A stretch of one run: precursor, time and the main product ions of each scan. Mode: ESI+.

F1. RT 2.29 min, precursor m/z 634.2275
vs, >50%: 209.0811 | s, 20-50%: 216.0635	181.0860	177.0549	149.0599 | m, 5-20%: 210.0846	198.0527	153.0912	125.0597	121.0649	106.0414	93.0336 | w, <5%: 473.1513	447.3557	217.0699	191.0705	182.0898	178.0585	151.0775	150.0653	93.0707	91.0552

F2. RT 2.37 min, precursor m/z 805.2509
vs, >50%: 196.0606	166.0501 | s, 20-50%: 194.0450 | m, 5-20%: 226.0713	225.0627	224.0556	197.0641	181.0370	167.0536	153.0547 | w, <5%: 447.3478	256.0818	208.0603	195.0506	165.0424	164.0344	138.0551	137.0473	123.0441	122.0602	110.0601	95.0492

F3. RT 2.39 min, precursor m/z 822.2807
vs, >50%: 196.0605 | s, 20-50%: 256.0816	224.0556	166.0500 | m, 5-20%: 226.0712	225.0621	197.0639	194.0450	181.0370	153.0547 | w, <5%: 447.3458	257.0844	238.0711	195.0510	182.0412	168.0660	167.0533	165.0424	164.0342	137.0473	123.0440	85.0285

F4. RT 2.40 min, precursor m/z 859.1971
vs, >50%: 441.0586	265.0229	247.0126	237.0286	219.0180 | s, 20-50%: 304.0128	294.0285	268.0129	201.0102	128.9861	98.9754	84.9599 | m, 5-20%: 363.0592	312.0394	177.0074	170.9965	162.9917	161.0123	158.9966	144.9812	143.0019	110.9754

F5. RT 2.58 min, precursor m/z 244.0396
vs, >50%: 198.0075 | s, 20-50%: 179.9996 | m, 5-20%: 216.0182	199.0107 | w, <5%: 221.0268	215.0261	197.0145	186.1506	169.0878	167.1085	166.0514	161.9888	152.0037	147.0462	121.1023	113.0354	105.0349	93.0708

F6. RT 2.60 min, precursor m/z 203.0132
vs, >50%: 150.0314 | s, 20-50%: 141.0260 | m, 5-20%: 198.0073	159.0365	139.9822	127.0287	84.9599 | w, <5%: 165.0440	163.0002	162.0097	138.9874	132.0216	128.9520	126.0673	118.0245

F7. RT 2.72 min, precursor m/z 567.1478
vs, >50%: 166.0501 | s, 20-50%: 194.0449	138.0551 | m, 5-20%: 167.0538	127.0392	110.0603 | w, <5%: 447.3551	195.0508	184.0763	139.0602	123.0454	122.0600	97.0292	95.0503	84.0816

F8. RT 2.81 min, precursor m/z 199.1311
vs, >50%: 146.9616	128.9509 | s, 20-50%: 199.1310	158.9616	153.9562	135.9455	125.0027	100.0759	88.9687 | m, 5-20%: 177.9587	176.9838	176.0140	158.0033	151.0537	149.9854	140.0708	131.9746	125.9613	107.9506	106.9931	97.0087	90.9487

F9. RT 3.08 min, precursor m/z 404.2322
vs, >50%: 404.2296 | s, 20-50%: 372.2034 | m, 5-20%: 373.2063	340.1772	333.1333	188.0570 | w, <5%: 374.2177	372.1597	372.1369	351.1505	342.1754	341.1801	334.1390	315.1271	272.1420	232.9317	166.0521	152.0585	81.0706

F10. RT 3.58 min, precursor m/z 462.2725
vs, >50%: 152.0569 | m, 5-20%: 445.2624	444.2597 | w, <5%: 447.3568	351.2610	277.2205	277.1836	275.2045	169.0284	153.0616	153.0427	147.1188	137.0597	133.1028	121.1026	121.0655	119.0866	110.0723	105.0712	99.0815	95.0864	81.0708

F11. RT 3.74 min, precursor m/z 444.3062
vs, >50%: 152.0569 | s, 20-50%: 288.1802	242.1752 | m, 5-20%: 243.1789	228.1595	210.1491 | w, <5%: 426.2946	305.2105	289.1881	275.2031	270.1738	211.1547	153.0606	153.0430	136.0634	121.0657	120.0668	105.0709	86.0972	81.0708

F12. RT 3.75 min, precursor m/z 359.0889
vs, >50%: 166.0500 | m, 5-20%: 194.0448	167.0535 | w, <5%: 224.9429	221.0590	195.0506	177.0680	150.0560	138.0553	123.1177	123.0457	122.0613	110.0613	95.0503	81.0708

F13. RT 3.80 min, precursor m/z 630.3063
vs, >50%: 465.2421 | s, 20-50%: 483.2524	466.2441	312.1618	305.2104 | m, 5-20%: 555.2844	537.2690	484.2635	467.2491	414.1886	396.1786	294.1520	273.1846	268.0906	231.0434	145.0628	125.0975	119.0872	81.0701 | w, <5%: 380.2317	147.0816	107.0865

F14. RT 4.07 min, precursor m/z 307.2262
vs, >50%: 275.2001	125.0962	107.0855	97.1013	87.0442 | s, 20-50%: 276.2037	173.1198	147.1171	145.1017	133.1012	131.0873	121.1013	119.0871	109.1014	105.0700	99.0441	95.0857	93.0700	91.0544	83.0858	81.0702	79.0545

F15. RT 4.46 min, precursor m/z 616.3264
vs, >50%: 469.2728 | s, 20-50%: 470.2757	272.1184	170.1000 | m, 5-20%: 541.3054	366.2471	277.2157	273.1301	231.0438	81.0709 | w, <5%: 471.2787	469.2126	447.3531	367.2540	340.2360	216.0588	171.1053	121.1024	117.0919	116.0180	105.0709	95.0859

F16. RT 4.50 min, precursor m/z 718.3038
vs, >50%: 380.0949	379.0878	200.0320 | s, 20-50%: 277.1398	169.0473 | m, 5-20%: 576.5183	381.1056	218.0444	201.0382	194.0475	185.0446	157.0492	141.0538	127.0382	113.0209	97.0271	96.0193	95.0113	81.0704 | w, <5%: 510.2558	186.0520	95.0862

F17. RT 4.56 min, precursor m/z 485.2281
vs, >50%: 373.2351 | s, 20-50%: 485.2276	374.2383 | m, 5-20%: 469.2329	373.1911	317.2151	134.9818 | w, <5%: 391.2530	375.2483	209.0207	179.1459	140.0695	135.1178	121.1024	119.0864	107.0863	105.0708	95.0862	93.0707	91.0550	90.9776	81.0707

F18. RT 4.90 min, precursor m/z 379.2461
vs, >50%: 379.2461 | w, <5%: 340.2882	333.1722	309.1678	275.2045	209.1183	147.1186	135.1184	121.1025	119.0867	109.1020	105.0711	95.0862	93.0708	81.0708

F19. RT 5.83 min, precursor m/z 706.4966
vs, >50%: 607.3912	551.3284	495.2659	439.2032 | s, 20-50%: 663.4538	496.2691	383.1408 | m, 5-20%: 664.4573	608.3947	552.3316	440.2066	384.1441	327.0775	134.9817 | w, <5%: 665.4605	609.3972	596.4711	595.4706	553.3338	497.2714	441.2095	328.0805

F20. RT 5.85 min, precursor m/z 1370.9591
vs, >50%: 663.4537	495.2657 | s, 20-50%: 664.4570	607.3911	551.3282	496.2687	439.2031 | m, 5-20%: 608.3946	552.3314	440.2066	383.1407	327.0773 | w, <5%: 709.5162	708.5139	665.4609	609.3953	574.4918	573.4868	553.3333	497.2720	441.2095	384.1439

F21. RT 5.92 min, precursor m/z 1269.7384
vs, >50%: 607.2916 | s, 20-50%: 608.2947	547.2702 | m, 5-20%: 548.2732 | w, <5%: 609.2971	462.2370	461.2322	460.2239

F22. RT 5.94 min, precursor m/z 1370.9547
vs, >50%: 664.4570	663.4536	607.3909	495.2657	439.2031 | s, 20-50%: 608.3944	552.3312	551.3282	496.2687	440.2065	383.1407 | m, 5-20%: 708.5134	665.4602	609.3977	497.2722	384.1439	327.0774 | w, <5%: 709.5157	666.4585	553.3337	441.2093	328.0808

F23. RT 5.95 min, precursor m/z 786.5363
vs, >50%: 125.0836	124.0871 | m, 5-20%: 495.2666	311.2934	184.0734	125.0727	123.0916	117.0909	102.0688 | w, <5%: 607.4030	551.3388	439.2026	262.2564	185.0790	175.1355	146.0956	133.0861	126.1026	89.0605	87.0450	86.0974	80.0554

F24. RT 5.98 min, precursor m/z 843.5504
vs, >50%: 565.2438	564.2371 | s, 20-50%: 566.2474	537.2490	503.2467	492.2126	490.2359	463.2114 | m, 5-20%: 843.5428	538.2544	536.2424	518.2303	509.2562	504.2494	501.2291	491.2208	475.2652	464.2157 | w, <5%: 664.6354	547.2419	519.2352	493.2298

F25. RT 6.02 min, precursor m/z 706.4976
vs, >50%: 607.3912	551.3285	495.2659 | s, 20-50%: 663.4540	496.2691	439.2032	383.1409 | m, 5-20%: 664.4578	608.3947	595.4702	552.3314	440.2067	384.1442	327.0775	134.9817 | w, <5%: 665.4609	609.3987	596.4742	553.3334	497.2719	95.0856	81.0701

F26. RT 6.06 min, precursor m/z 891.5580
vs, >50%: 613.2648	612.2574	571.2540	539.2411	423.2182 | s, 20-50%: 614.2694	572.2588	570.2455	569.2753	527.2662	496.2474	424.2220 | m, 5-20%: 850.5681	849.5703	615.2747	568.2691	512.2480	511.2434	509.2298	495.2380	483.2436	481.2338

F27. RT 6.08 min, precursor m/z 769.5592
vs, >50%: 352.1757	334.1645 | s, 20-50%: 408.2381	353.1791	335.1684	316.1538	306.1695	288.1591	270.1486	260.1644	242.1540	195.0031 | m, 5-20%: 409.2428	298.1435	289.1656	261.1513	243.1409	146.0956	124.0808	117.0910	102.0675	89.0600

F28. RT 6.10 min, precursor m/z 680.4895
vs, >50%: 495.2658	439.2032 | s, 20-50%: 607.3911	551.3284	496.2688	383.1408 | m, 5-20%: 664.4569	663.4533	613.4447	608.3951	552.3316	497.2728	440.2065	384.1447	327.0781	306.1332	288.1225	277.1793	137.0597 | w, <5%: 337.2734	260.1325	81.0700

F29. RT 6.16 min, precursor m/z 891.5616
vs, >50%: 613.2640	612.2578	571.2545	539.2415	423.2180 | s, 20-50%: 891.5615	614.2679	572.2582	570.2611	569.2676	496.2484	495.2394	424.2222 | m, 5-20%: 850.5549	849.5524	568.2681	527.2644	525.2512	511.2314	509.2295	483.2419	481.2234

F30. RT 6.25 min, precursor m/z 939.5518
vs, >50%: 629.2250	557.1977	556.1962 | s, 20-50%: 661.2505	630.2276	527.2050 | m, 5-20%: 663.2625	662.2553	631.2258	597.2000	587.2263	581.2419	570.2159	569.2069	558.1992	524.1796	498.1961	497.1816 | w, <5%: 629.1270	598.2104	559.2412	496.1849

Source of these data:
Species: Zea mays
Acquired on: Q-Exactive
Preparation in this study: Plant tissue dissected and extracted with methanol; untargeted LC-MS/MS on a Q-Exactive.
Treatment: untreated control
Material: corn plant tissue
Extract: methanol
Dataset: Corn-Bacillus Interaction V
Accession: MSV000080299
